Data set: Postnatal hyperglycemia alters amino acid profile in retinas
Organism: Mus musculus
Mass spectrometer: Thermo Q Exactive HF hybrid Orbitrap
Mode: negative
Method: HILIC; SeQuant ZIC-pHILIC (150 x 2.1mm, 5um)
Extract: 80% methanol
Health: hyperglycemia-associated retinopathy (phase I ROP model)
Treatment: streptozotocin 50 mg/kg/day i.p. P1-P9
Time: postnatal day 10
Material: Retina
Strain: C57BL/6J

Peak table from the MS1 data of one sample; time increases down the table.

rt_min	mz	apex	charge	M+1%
0.11	158.0559	2.1e4	-	-
0.13	120.0686	1.7e5	-	-
0.13	169.0972	1.6e5	-	-
0.13	281.2482	1.5e5	-	-
0.13	114.9350	1.4e5	-	-
0.13	161.0443	1.3e5	-	-
0.13	122.0843	1.3e5	-	-
0.13	266.0891	1.3e5	-	-
0.13	227.2009	1.3e5	-	-
0.13	148.0426	1.3e5	-	-
0.13	131.0338	1.2e5	-	-
0.13	135.0440	1.1e5	-	-
0.13	161.0080	1.1e5	-	-
0.13	113.0475	1.0e5	-	-
0.13	174.0979	9.8e4	-	-
0.13	92.0463	8.9e4	-	-
0.13	158.1256	7.1e4	-	-
0.13	94.0287	6.6e4	-	-
0.13	193.0707	6.5e4	-	-
0.13	124.0392	6.2e4	-	-
0.13	83.0126	5.9e4	-	-
0.13	128.0705	5.5e4	-	-
0.13	199.0752	5.4e4	-	-
0.13	241.2167	5.1e4	-	-
0.13	154.0564	5.0e4	-	-
0.13	124.0003	5.0e4	-	-
0.13	211.1332	4.4e4	-	-
0.13	155.1066	4.2e4	-	-
0.13	129.0181	4.1e4	-	-
0.13	115.0581	4.0e4	-	-
0.13	185.0807	3.8e4	-	-
0.13	231.0054	3.6e4	-	-
0.13	150.0549	3.5e4	-	-
0.13	239.0591	3.4e4	-	-
0.13	123.0221	2.7e4	-	-
0.13	335.0511	1.9e4	-	-
0.13	133.0858	1.8e4	-	-
0.15	171.0189	1.2e5	-	-
0.15	165.0398	1.1e5	-	-
0.15	162.0185	1.0e5	-	-
0.15	122.0235	9.8e4	-	-
0.15	99.0440	8.0e4	-	-
0.15	184.9670	6.1e4	-	-
0.15	126.0548	5.3e4	-	-
0.15	127.0752	4.8e4	-	-
0.15	136.0392	4.7e4	-	-
0.15	97.0283	4.5e4	-	-
0.15	151.0389	4.4e4	-	-
0.15	117.0262	4.0e4	-	-
0.15	172.1414	4.0e4	-	-
0.15	139.0389	3.6e4	-	-
0.15	138.0185	3.4e4	-	-
0.15	150.0008	2.8e4	-	-
0.15	272.9214	2.6e4	-	-
0.17	93.0001	1.8e5	-	-
0.17	118.9170	2.9e4	-	-
0.17	93.0166	2.6e4	-	-
0.17	161.0345	2.5e4	-	-
0.24	194.9049	5.8e4	-	-
0.24	93.0177	4.1e4	-	-
0.24	117.9274	2.4e4	-	-
0.24	91.0051	2.0e4	-	-
0.28	106.0600	2.5e4	-	-
0.30	334.8959	4.6e4	-	-
0.33	106.0199	4.7e4	-	-
0.33	235.1697	2.7e4	-	-
0.35	132.0292	2.3e4	-	-
0.35	147.0301	1.8e4	-	-
0.42	106.0594	6.0e4	-	-
0.42	143.0351	2.2e4	-	-
0.44	107.9329	3.4e4	-	-
0.44	119.0350	2.6e4	-	-
0.44	194.9389	2.6e4	-	-
0.51	143.0352	2.7e4	-	-
0.67	106.0204	1.0e5	-	-
0.67	107.0154	3.3e4	-	-
0.69	119.0351	3.1e4	-	-
0.69	143.0351	2.9e4	-	-
0.80	244.9052	2.5e4	-	-
0.85	156.9419	1.9e4	-	-
0.87	106.0595	9.7e4	1	8
0.87	147.0301	2.8e4	-	-
0.89	143.0351	3.4e4	-	-
0.92	106.0198	1.0e5	-	-
0.92	107.0148	3.4e4	-	-
0.94	144.9743	1.6e5	-	-
1.03	106.0205	8.6e4	-	-
1.03	107.0554	3.1e4	-	-
1.05	107.0549	3.4e4	-	-
1.07	106.0597	8.9e4	-	-
1.10	121.0283	4.6e4	-	-
1.10	119.0351	3.0e4	-	-
1.10	179.0565	2.4e4	-	-
1.19	106.0590	6.6e4	1	12
1.19	220.9355	2.5e4	-	-
1.23	82.0286	1.1e5	-	-
1.23	106.0200	9.2e4	-	-
1.23	107.0152	3.4e4	-	-
1.53	106.0203	9.5e4	-	-
1.53	107.0152	3.5e4	-	-
